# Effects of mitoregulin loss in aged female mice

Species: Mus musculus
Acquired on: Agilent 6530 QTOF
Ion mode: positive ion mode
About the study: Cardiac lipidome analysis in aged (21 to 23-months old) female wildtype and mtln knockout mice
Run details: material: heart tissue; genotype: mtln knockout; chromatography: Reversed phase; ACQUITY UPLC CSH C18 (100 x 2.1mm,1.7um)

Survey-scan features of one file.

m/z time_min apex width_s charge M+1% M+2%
1616.157 7.74 6.7e3 6 1 105 59
1491.172 7.74 5.1e3 6 1 96 53
718.575 7.74 4.9e3 8 1 49 -
239.150 7.74 4.8e3 9 - - -
1516.127 7.74 4.5e3 6 - - -
809.088 7.74 3.9e3 6 - - -
134.117 7.74 3.0e3 7 - - -
647.460 7.74 2.6e3 6 1 53 -
517.890 7.74 2.1e3 7 2 88 -
822.602 7.75 2.0e4 7 1 51 17
766.572 7.75 8.2e3 3 1 46 -
709.502 7.75 3.7e3 5 2 92 -
1188.370 7.75 2.4e3 4 2 142 -
1005.621 7.75 2.0e3 5 1 68 59
1138.856 7.75 1.9e3 3 - - -
344.228 7.75 1.8e3 7 - - -
762.935 7.76 2.5e4 6 - - -
118.123 7.76 2.0e4 8 - - -
130.159 7.76 1.6e4 8 1 11 -
1517.183 7.76 1.1e4 4 1 102 57
1542.139 7.76 1.1e4 4 1 96 -
1536.133 7.76 8.1e3 5 1 78 50
1460.102 7.76 6.5e3 4 1 84 45
195.123 7.76 5.3e3 9 - - -
239.148 7.76 4.6e3 6 - - -
118.087 7.76 4.1e3 9 - - -
1534.128 7.76 3.9e3 5 1 102 -
847.686 7.76 3.7e3 6 - - -
224.129 7.76 3.0e3 8 - - -
1532.142 7.76 3.0e3 3 1 75 -
1152.370 7.76 2.9e3 3 - - -
300.202 7.76 2.6e3 8 - - -
1151.365 7.76 2.4e3 4 - - -
517.887 7.76 2.2e3 6 2 83 -
1569.658 7.76 1.9e3 3 - - -
798.587 7.77 1.3e4 6 1 50 28
780.589 7.77 1.1e4 6 - - -
706.574 7.77 7.0e3 6 1 43 -
772.080 7.77 6.6e3 5 - - -
730.543 7.77 5.9e3 4 - - -
